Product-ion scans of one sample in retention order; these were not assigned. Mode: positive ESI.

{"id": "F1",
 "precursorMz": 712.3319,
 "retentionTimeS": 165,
 "mz_values": [136.061, 156.084, 214.123, 286.141, 456.193, 510.206, 520.562, 612.080, 702.317, 706.321],
 "intensity_values": [124, 119, 135, 1000, 131, 155, 124, 133, 161, 128]}

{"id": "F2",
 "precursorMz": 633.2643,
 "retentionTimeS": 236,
 "mz_values": [241.035, 284.145, 286.098, 287.109, 304.113, 326.172, 427.123, 524.163, 525.162, 526.155],
 "intensity_values": [189, 203, 283, 194, 1000, 390, 187, 343, 290, 218]}

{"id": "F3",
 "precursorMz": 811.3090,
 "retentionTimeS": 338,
 "mz_values": [136.075, 147.187, 163.056, 179.014, 207.990, 409.156, 425.136, 426.138, 427.132, 727.257],
 "intensity_values": [77, 64, 70, 68, 77, 93, 1000, 387, 356, 77]}

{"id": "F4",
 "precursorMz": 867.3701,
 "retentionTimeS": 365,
 "mz_values": [207.838, 415.031, 437.201, 453.167, 454.169, 455.169, 456.172, 457.085, 563.011, 605.549],
 "intensity_values": [33, 33, 58, 1000, 255, 111, 33, 36, 33, 32]}

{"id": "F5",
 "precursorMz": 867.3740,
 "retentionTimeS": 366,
 "mz_values": [437.192, 438.194, 442.436, 453.167, 453.249, 454.171, 455.170, 456.172, 456.915, 457.174],
 "intensity_values": [22, 26, 23, 1000, 38, 370, 205, 35, 20, 27]}

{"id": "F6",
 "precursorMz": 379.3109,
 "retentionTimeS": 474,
 "mz_values": [80.946, 107.088, 124.111, 155.947, 182.081, 183.083, 184.073, 195.088, 196.100, 379.310],
 "intensity_values": [78, 83, 86, 79, 199, 318, 169, 104, 129, 1000]}

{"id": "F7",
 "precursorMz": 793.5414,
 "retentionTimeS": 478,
 "mz_values": [184.074, 184.211, 185.077, 493.394, 603.528, 605.542, 605.550, 606.545, 607.557, 655.560],
 "intensity_values": [1000, 171, 310, 351, 171, 571, 254, 216, 292, 171]}

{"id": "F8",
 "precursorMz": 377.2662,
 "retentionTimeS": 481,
 "mz_values": [121.065, 128.830, 178.871, 182.081, 195.089, 196.098, 265.171, 311.137, 336.198, 371.098],
 "intensity_values": [625, 461, 594, 1000, 531, 562, 438, 414, 477, 414]}

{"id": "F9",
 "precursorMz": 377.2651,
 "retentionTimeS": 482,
 "mz_values": [119.054, 122.064, 182.086, 183.083, 195.090, 262.912, 264.265, 265.251, 273.062, 343.313],
 "intensity_values": [242, 287, 1000, 247, 592, 273, 269, 256, 260, 282]}

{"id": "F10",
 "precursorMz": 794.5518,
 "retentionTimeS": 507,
 "mz_values": [184.071, 185.075, 277.215, 535.438, 536.443, 605.547, 606.547, 617.514, 635.521, 658.453],
 "intensity_values": [1000, 223, 195, 382, 225, 370, 239, 530, 246, 227]}

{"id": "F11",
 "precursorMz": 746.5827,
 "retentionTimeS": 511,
 "mz_values": [109.102, 184.073, 185.078, 265.251, 533.409, 592.955, 603.534, 605.549, 606.557, 607.554],
 "intensity_values": [62, 1000, 75, 70, 45, 48, 79, 325, 136, 75]}

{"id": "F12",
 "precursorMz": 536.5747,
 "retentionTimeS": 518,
 "mz_values": [119.087, 133.100, 135.107, 184.071, 204.138, 284.291, 286.164, 308.156, 359.028, 536.577],
 "intensity_values": [159, 170, 252, 323, 153, 419, 173, 159, 162, 1000]}

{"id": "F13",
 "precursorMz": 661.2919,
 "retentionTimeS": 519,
 "mz_values": [85.102, 163.110, 173.135, 273.151, 495.265, 581.254, 622.580, 659.287, 659.389, 661.293],
 "intensity_values": [25, 27, 27, 26, 43, 25, 26, 1000, 24, 118]}

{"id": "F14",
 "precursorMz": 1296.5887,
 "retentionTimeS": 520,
 "mz_values": [320.160, 356.164, 366.152, 455.909, 489.356, 655.344, 659.287, 659.531, 660.292, 661.285],
 "intensity_values": [131, 138, 125, 131, 136, 150, 1000, 122, 744, 211]}

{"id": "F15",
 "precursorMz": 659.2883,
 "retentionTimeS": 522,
 "mz_values": [149.125, 184.070, 386.269, 391.172, 408.060, 582.242, 583.253, 607.382, 638.321, 659.288],
 "intensity_values": [93, 292, 101, 98, 92, 98, 115, 114, 98, 1000]}

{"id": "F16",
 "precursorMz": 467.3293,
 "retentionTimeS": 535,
 "mz_values": [105.072, 125.072, 132.109, 139.050, 156.049, 185.046, 199.054, 200.051, 325.259, 421.326],
 "intensity_values": [105, 118, 117, 120, 120, 105, 1000, 159, 117, 159]}

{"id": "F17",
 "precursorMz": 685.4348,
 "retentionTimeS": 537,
 "mz_values": [86.094, 121.095, 126.058, 184.072, 274.298, 301.205, 549.491, 619.524, 640.448, 685.432],
 "intensity_values": [150, 154, 142, 1000, 122, 118, 235, 120, 148, 720]}

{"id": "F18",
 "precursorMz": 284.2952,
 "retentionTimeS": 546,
 "mz_values": [79.052, 81.066, 93.071, 100.079, 102.091, 175.061, 186.050, 228.101, 251.192, 284.295],
 "intensity_values": [120, 110, 122, 117, 184, 113, 233, 100, 102, 1000]}

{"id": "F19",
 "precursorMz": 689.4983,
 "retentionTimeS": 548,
 "mz_values": [81.071, 117.087, 175.116, 184.072, 319.220, 549.436, 549.483, 686.440, 687.476, 689.497],
 "intensity_values": [154, 161, 156, 707, 182, 147, 347, 364, 324, 1000]}

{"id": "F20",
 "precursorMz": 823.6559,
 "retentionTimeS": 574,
 "mz_values": [83.090, 184.072, 185.077, 305.980, 306.981, 423.323, 424.329, 425.328, 441.334, 765.497],
 "intensity_values": [67, 466, 92, 263, 80, 1000, 254, 99, 229, 70]}

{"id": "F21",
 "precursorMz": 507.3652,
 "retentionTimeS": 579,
 "mz_values": [132.098, 155.010, 162.033, 177.889, 195.103, 463.351, 470.411, 505.402, 505.570, 507.362],
 "intensity_values": [128, 117, 136, 145, 120, 390, 120, 287, 122, 1000]}

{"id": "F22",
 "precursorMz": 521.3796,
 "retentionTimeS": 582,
 "mz_values": [113.059, 150.097, 209.113, 211.109, 264.284, 277.246, 461.435, 479.230, 519.491, 521.381],
 "intensity_values": [154, 150, 386, 143, 143, 154, 154, 156, 143, 1000]}

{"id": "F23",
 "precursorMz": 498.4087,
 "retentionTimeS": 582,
 "mz_values": [98.061, 105.068, 184.068, 184.883, 240.061, 331.856, 369.270, 422.243, 495.568, 498.410],
 "intensity_values": [277, 213, 210, 195, 243, 173, 164, 185, 258, 1000]}

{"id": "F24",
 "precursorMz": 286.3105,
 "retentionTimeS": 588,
 "mz_values": [120.078, 124.085, 147.067, 161.053, 162.056, 175.062, 176.069, 186.055, 188.070, 214.097],
 "intensity_values": [143, 191, 406, 145, 149, 1000, 634, 322, 312, 147]}

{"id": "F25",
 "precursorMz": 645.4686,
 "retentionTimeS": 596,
 "mz_values": [107.084, 164.923, 311.261, 314.272, 333.201, 389.225, 390.228, 455.301, 526.297, 645.468],
 "intensity_values": [119, 132, 198, 117, 219, 123, 156, 144, 144, 1000]}

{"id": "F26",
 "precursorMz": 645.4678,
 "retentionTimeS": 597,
 "mz_values": [154.810, 197.046, 264.273, 277.259, 282.276, 288.192, 314.291, 333.200, 605.469, 645.475],
 "intensity_values": [197, 230, 276, 197, 197, 197, 197, 206, 233, 1000]}

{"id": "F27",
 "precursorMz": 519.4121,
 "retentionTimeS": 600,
 "mz_values": [97.061, 98.019, 134.017, 154.089, 161.133, 248.020, 298.137, 475.352, 478.379, 519.413],
 "intensity_values": [408, 458, 452, 376, 471, 382, 420, 395, 420, 1000]}

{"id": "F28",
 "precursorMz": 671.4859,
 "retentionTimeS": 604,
 "mz_values": [146.982, 236.233, 264.268, 309.159, 313.265, 319.161, 335.223, 469.106, 669.482, 671.482],
 "intensity_values": [90, 98, 176, 82, 81, 83, 83, 83, 279, 1000]}

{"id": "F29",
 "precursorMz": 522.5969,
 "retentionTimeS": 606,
 "mz_values": [101.068, 118.089, 182.983, 184.077, 254.244, 270.314, 290.089, 352.169, 441.801, 522.595],
 "intensity_values": [51, 64, 50, 60, 55, 87, 58, 53, 51, 1000]}

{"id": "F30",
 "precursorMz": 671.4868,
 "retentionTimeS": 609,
 "mz_values": [103.121, 142.131, 153.129, 171.117, 175.145, 186.076, 189.054, 340.293, 535.427, 671.490],
 "intensity_values": [107, 96, 94, 90, 86, 92, 86, 99, 92, 1000]}

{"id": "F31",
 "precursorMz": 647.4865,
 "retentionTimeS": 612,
 "mz_values": [86.864, 104.013, 184.079, 264.271, 274.104, 335.218, 336.220, 391.240, 392.332, 647.487],
 "intensity_values": [87, 95, 87, 211, 142, 213, 103, 88, 88, 1000]}

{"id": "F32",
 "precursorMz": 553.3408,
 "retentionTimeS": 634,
 "mz_values": [254.282, 282.318, 415.326, 441.212, 497.281, 498.286, 510.351, 513.377, 550.629, 551.629],
 "intensity_values": [166, 174, 240, 172, 1000, 436, 174, 162, 523, 236]}

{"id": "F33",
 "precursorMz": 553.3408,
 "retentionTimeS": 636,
 "mz_values": [254.284, 263.242, 282.315, 414.166, 415.315, 441.213, 497.278, 498.281, 550.635, 551.640],
 "intensity_values": [105, 120, 156, 110, 206, 128, 1000, 241, 315, 273]}

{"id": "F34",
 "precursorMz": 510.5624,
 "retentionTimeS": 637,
 "mz_values": [133.086, 254.248, 258.276, 265.116, 273.799, 282.320, 283.327, 287.332, 492.552, 510.563],
 "intensity_values": [172, 161, 201, 157, 172, 382, 155, 170, 174, 1000]}

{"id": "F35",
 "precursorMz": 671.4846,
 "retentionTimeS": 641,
 "mz_values": [151.149, 264.271, 270.176, 282.282, 335.219, 389.225, 426.099, 662.130, 669.460, 671.487],
 "intensity_values": [142, 126, 163, 130, 172, 139, 119, 118, 144, 1000]}

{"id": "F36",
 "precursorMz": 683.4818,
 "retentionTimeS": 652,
 "mz_values": [90.975, 131.935, 244.057, 275.191, 310.324, 323.290, 608.373, 615.495, 616.496, 617.519],
 "intensity_values": [98, 118, 106, 97, 92, 92, 102, 1000, 560, 228]}

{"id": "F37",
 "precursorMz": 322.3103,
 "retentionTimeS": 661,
 "mz_values": [77.033, 90.983, 105.086, 110.060, 175.072, 194.154, 203.115, 215.153, 282.315, 322.310],
 "intensity_values": [161, 233, 153, 249, 151, 163, 151, 153, 206, 1000]}

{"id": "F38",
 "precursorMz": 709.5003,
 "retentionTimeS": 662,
 "mz_values": [120.970, 164.006, 328.239, 537.412, 571.474, 641.510, 642.519, 643.519, 643.606, 669.442],
 "intensity_values": [137, 230, 191, 133, 245, 1000, 295, 194, 189, 169]}

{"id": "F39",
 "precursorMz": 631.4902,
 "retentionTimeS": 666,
 "mz_values": [123.117, 194.080, 265.148, 270.974, 291.197, 296.034, 629.472, 629.649, 629.899, 631.492],
 "intensity_values": [147, 126, 122, 135, 120, 126, 675, 133, 135, 1000]}

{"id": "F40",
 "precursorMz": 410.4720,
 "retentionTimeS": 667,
 "mz_values": [95.080, 98.982, 128.889, 137.058, 142.065, 154.057, 272.114, 279.160, 324.278, 410.475],
 "intensity_values": [135, 120, 118, 122, 168, 141, 124, 153, 122, 1000]}

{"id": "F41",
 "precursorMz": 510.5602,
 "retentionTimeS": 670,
 "mz_values": [87.041, 102.089, 240.150, 258.276, 282.316, 308.332, 381.327, 492.548, 508.577, 510.560],
 "intensity_values": [173, 190, 154, 175, 244, 185, 346, 287, 211, 1000]}

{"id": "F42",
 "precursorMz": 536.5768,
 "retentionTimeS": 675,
 "mz_values": [85.097, 254.283, 264.265, 282.278, 299.304, 310.363, 341.354, 492.556, 534.578, 536.577],
 "intensity_values": [89, 162, 79, 363, 176, 89, 82, 93, 105, 1000]}

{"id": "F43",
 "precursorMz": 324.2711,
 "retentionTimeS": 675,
 "mz_values": [99.011, 112.021, 185.880, 186.086, 214.112, 224.146, 268.137, 279.090, 292.151, 324.272],
 "intensity_values": [81, 83, 81, 100, 82, 88, 92, 95, 88, 1000]}

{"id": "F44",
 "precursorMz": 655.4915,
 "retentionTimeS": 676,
 "mz_values": [97.101, 163.001, 176.067, 319.218, 335.260, 336.272, 339.295, 373.235, 588.536, 655.491],
 "intensity_values": [101, 112, 106, 122, 111, 105, 162, 119, 249, 1000]}

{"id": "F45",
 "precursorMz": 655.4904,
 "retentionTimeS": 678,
 "mz_values": [117.059, 118.065, 158.840, 208.125, 217.157, 335.251, 475.369, 588.530, 591.010, 655.491],
 "intensity_values": [92, 66, 85, 67, 66, 82, 65, 124, 67, 1000]}

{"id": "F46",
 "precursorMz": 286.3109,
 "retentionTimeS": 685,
 "mz_values": [143.873, 146.059, 146.087, 147.063, 175.062, 176.068, 186.055, 188.068, 203.129, 221.065],
 "intensity_values": [130, 186, 134, 216, 1000, 158, 406, 552, 134, 132]}

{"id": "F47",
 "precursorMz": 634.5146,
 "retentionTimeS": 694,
 "mz_values": [130.047, 149.135, 165.163, 252.273, 261.162, 264.263, 319.221, 615.488, 631.489, 634.511],
 "intensity_values": [327, 322, 297, 317, 342, 698, 381, 411, 624, 1000]}

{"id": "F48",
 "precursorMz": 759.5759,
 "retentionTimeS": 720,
 "mz_values": [121.102, 124.996, 133.091, 166.866, 184.074, 516.526, 632.475, 709.463, 757.536, 759.580],
 "intensity_values": [82, 137, 85, 79, 1000, 79, 78, 85, 96, 310]}

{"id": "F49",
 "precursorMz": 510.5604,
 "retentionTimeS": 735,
 "mz_values": [242.042, 254.243, 254.283, 282.314, 334.821, 399.288, 461.408, 492.560, 508.574, 510.561],
 "intensity_values": [164, 236, 336, 224, 180, 154, 154, 215, 404, 1000]}

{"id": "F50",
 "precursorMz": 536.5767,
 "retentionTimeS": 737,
 "mz_values": [226.946, 282.280, 284.296, 299.303, 324.360, 336.357, 408.786, 424.410, 534.557, 536.576],
 "intensity_values": [175, 307, 326, 202, 139, 330, 184, 147, 184, 1000]}

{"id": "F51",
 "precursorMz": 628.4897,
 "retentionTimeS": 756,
 "mz_values": [83.103, 135.115, 162.994, 217.192, 283.317, 284.986, 308.314, 560.505, 561.503, 612.589],
 "intensity_values": [107, 103, 103, 107, 110, 115, 106, 1000, 479, 95]}

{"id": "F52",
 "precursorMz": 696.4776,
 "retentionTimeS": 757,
 "mz_values": [168.039, 226.952, 389.006, 438.079, 490.938, 560.504, 561.507, 639.490, 694.626, 694.756],
 "intensity_values": [86, 96, 92, 89, 95, 1000, 247, 87, 192, 89]}

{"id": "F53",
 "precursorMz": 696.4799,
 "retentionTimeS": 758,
 "mz_values": [226.950, 284.825, 285.181, 309.272, 324.898, 560.503, 560.611, 561.507, 562.509, 694.626],
 "intensity_values": [172, 106, 106, 109, 111, 1000, 111, 325, 138, 352]}

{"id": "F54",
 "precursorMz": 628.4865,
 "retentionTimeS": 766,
 "mz_values": [137.044, 158.963, 230.980, 284.305, 310.342, 314.294, 350.913, 560.502, 561.508, 562.503],
 "intensity_values": [132, 153, 155, 126, 132, 136, 136, 1000, 262, 153]}

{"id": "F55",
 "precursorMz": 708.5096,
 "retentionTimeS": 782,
 "mz_values": [184.074, 461.473, 495.264, 551.326, 552.331, 607.390, 608.396, 609.400, 663.450, 664.457],
 "intensity_values": [179, 132, 207, 483, 195, 1000, 399, 137, 498, 252]}

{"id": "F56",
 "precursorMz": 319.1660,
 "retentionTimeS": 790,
 "mz_values": [104.005, 148.088, 150.107, 176.043, 213.113, 218.154, 237.114, 238.116, 278.144, 319.167],
 "intensity_values": [155, 152, 182, 152, 827, 146, 370, 312, 330, 1000]}

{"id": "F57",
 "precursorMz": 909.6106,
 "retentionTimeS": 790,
 "mz_values": [124.085, 158.961, 243.145, 247.166, 247.227, 248.167, 253.076, 577.509, 666.482, 740.506],
 "intensity_values": [309, 83, 58, 1000, 61, 335, 56, 63, 72, 69]}

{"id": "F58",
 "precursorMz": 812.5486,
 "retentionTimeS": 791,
 "mz_values": [120.963, 146.981, 150.101, 151.096, 152.118, 184.074, 185.078, 628.544, 751.519, 810.594],
 "intensity_values": [96, 218, 102, 169, 104, 1000, 107, 134, 110, 139]}

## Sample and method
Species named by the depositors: Homo sapiens
Acquired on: maXis
Preparation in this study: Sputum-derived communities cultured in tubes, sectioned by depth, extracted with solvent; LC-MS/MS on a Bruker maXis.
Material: sputum culture section
Title: 3D WinCF Tubes
Tags: cystic fibrosis
